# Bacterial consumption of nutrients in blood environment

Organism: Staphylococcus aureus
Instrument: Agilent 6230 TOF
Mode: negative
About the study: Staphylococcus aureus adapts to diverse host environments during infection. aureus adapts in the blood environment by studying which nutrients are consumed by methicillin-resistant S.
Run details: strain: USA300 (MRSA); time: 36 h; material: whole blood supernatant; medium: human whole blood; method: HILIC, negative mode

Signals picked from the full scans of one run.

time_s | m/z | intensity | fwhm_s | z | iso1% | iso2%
697 | 186.972 | 8.4e4 | 29 | 1 | 15 | 21
697 | 204.966 | 8.2e4 | 14 | - | - | -
697 | 213.084 | 4.9e4 | 6 | - | - | -
697 | 274.948 | 3.5e4 | 17 | - | - | -
698 | 119.035 | 3.8e5 | 65 | 1 | 8 | -
698 | 140.984 | 1.5e5 | 52 | - | - | -
698 | 270.955 | 1.1e5 | 15 | 1 | 15 | 83
698 | 202.967 | 7.4e4 | 26 | - | - | -
698 | 215.020 | 5.0e4 | 85 | - | - | -
700 | 142.980 | 3.4e5 | 107 | 1 | 7 | -
701 | 210.968 | 4.1e5 | 10 | 1 | 8 | -
701 | 129.975 | 1.7e5 | 48 | - | - | -
701 | 342.163 | 1.3e5 | 9 | 1 | 18 | -
701 | 208.972 | 6.9e4 | 12 | 1 | 9 | -
701 | 134.864 | 6.0e4 | 30 | - | - | -
701 | 132.867 | 5.5e4 | 37 | - | - | -
701 | 549.079 | 3.5e4 | 11 | 1 | 27 | 28
702 | 61.989 | 4.4e5 | 44 | - | - | -
702 | 146.968 | 9.0e4 | 54 | - | - | -
702 | 132.952 | 3.8e4 | 25 | - | - | -
703 | 197.962 | 3.0e5 | 35 | 1 | 4 | 1
703 | 158.979 | 1.3e5 | 20 | - | - | -
703 | 170.943 | 6.4e4 | 46 | - | - | -
703 | 159.977 | 3.6e4 | 14 | - | - | -
705 | 170.868 | 4.9e4 | 17 | - | - | -
705 | 264.147 | 3.9e4 | 13 | 1 | 19 | 40
715 | 160.841 | 4.5e4 | 20 | - | - | -
715 | 162.838 | 4.0e4 | 19 | - | - | -
718 | 372.900 | 3.9e4 | 74 | - | - | -
724 | 982.989 | 1.2e5 | 52 | - | - | -
725 | 170.832 | 4.1e5 | 23 | 1 | 6 | 81
725 | 168.835 | 2.8e5 | 23 | - | - | -
725 | 180.861 | 1.9e5 | 18 | 1 | 9 | 72
725 | 178.863 | 1.7e5 | 18 | - | - | -
725 | 174.827 | 1.6e5 | 23 | 1 | 5 | 26
725 | 136.870 | 7.1e4 | 20 | 1 | 8 | 66
725 | 134.872 | 7.0e4 | 28 | - | - | -
725 | 184.856 | 4.8e4 | 20 | - | - | -
735 | 434.871 | 3.8e4 | 51 | 1 | 14 | -
738 | 304.913 | 1.1e5 | 68 | - | - | -
745 | 232.950 | 5.9e4 | 57 | - | - | -
752 | 174.955 | 3.5e5 | 76 | - | - | -
752 | 206.964 | 4.5e4 | 48 | - | - | -
753 | 178.972 | 3.4e4 | 36 | - | - | -
758 | 154.973 | 2.8e5 | 34 | - | - | -
758 | 152.977 | 5.3e4 | 36 | - | - | -
758 | 378.138 | 3.7e4 | 6 | 1 | 20 | -
759 | 128.971 | 4.4e4 | 29 | - | - | -
760 | 266.939 | 7.0e4 | 62 | 1 | 13 | -
762 | 214.960 | 2.1e5 | 30 | - | - | -
762 | 188.960 | 9.4e4 | 32 | - | - | -
762 | 240.954 | 4.3e4 | 38 | - | - | -
763 | 274.947 | 5.6e4 | 36 | - | - | -
764 | 230.955 | 1.8e5 | 57 | - | - | -
765 | 282.936 | 6.2e4 | 84 | - | - | -
765 | 290.941 | 5.6e4 | 33 | 1 | 16 | 47
766 | 264.942 | 1.5e5 | 30 | 1 | 14 | -
772 | 160.841 | 4.7e4 | 18 | - | - | -
774 | 162.838 | 4.2e4 | 18 | - | - | -
774 | 238.943 | 3.8e4 | 37 | - | - | -
776 | 321.205 | 7.0e4 | 8 | 1 | 18 | 30
776 | 298.934 | 5.9e4 | 44 | - | - | -
776 | 222.950 | 4.5e4 | 38 | - | - | -
783 | 155.007 | 5.2e4 | 162 | - | - | -
784 | 210.965 | 1.6e5 | 255 | 1 | 9 | -
812 | 208.971 | 2.3e5 | 169 | - | - | -
817 | 192.938 | 6.1e4 | 44 | - | - | -
960 | 96.962 | 9.7e4 | 325 | - | - | -
976 | 194.935 | 6.8e4 | 44 | - | - | -
976 | 194.968 | 4.0e4 | 175 | - | - | -
991 | 194.940 | 8.6e4 | 28 | - | - | -
997 | 194.965 | 4.3e4 | 6 | - | - | -
1000 | 194.935 | 7.5e4 | 6 | - | - | -
1013 | 194.965 | 4.3e4 | 8 | - | - | -
1039 | 210.958 | 1.2e5 | 45 | - | - | -
1067 | 256.951 | 5.3e4 | 147 | - | - | -
1072 | 208.956 | 2.1e5 | 9 | - | - | -
1147 | 194.940 | 1.0e5 | 90 | - | - | -
1154 | 208.969 | 2.1e5 | 211 | - | - | -
1155 | 208.955 | 2.0e5 | 20 | - | - | -
1158 | 194.935 | 9.3e4 | 10 | - | - | -
1158 | 194.965 | 5.3e4 | 10 | - | - | -
1171 | 194.940 | 1.0e5 | 21 | - | - | -
1180 | 194.935 | 9.1e4 | 21 | - | - | -
1185 | 256.949 | 5.6e4 | 146 | - | - | -
1219 | 194.940 | 1.0e5 | 39 | - | - | -
1229 | 194.940 | 1.0e5 | 11 | - | - | -
1230 | 194.935 | 9.1e4 | 6 | - | - | -
1262 | 208.955 | 2.1e5 | 8 | - | - | -
1280 | 194.940 | 1.0e5 | 12 | - | - | -
1286 | 194.935 | 9.2e4 | 17 | - | - | -
1306 | 194.935 | 8.9e4 | 8 | - | - | -
1308 | 194.940 | 1.0e5 | 25 | - | - | -
1355 | 194.935 | 1.0e5 | 7 | - | - | -
1365 | 194.935 | 9.6e4 | 8 | - | - | -
1365 | 194.965 | 5.3e4 | 8 | - | - | -
1379 | 194.940 | 1.0e5 | 46 | - | - | -
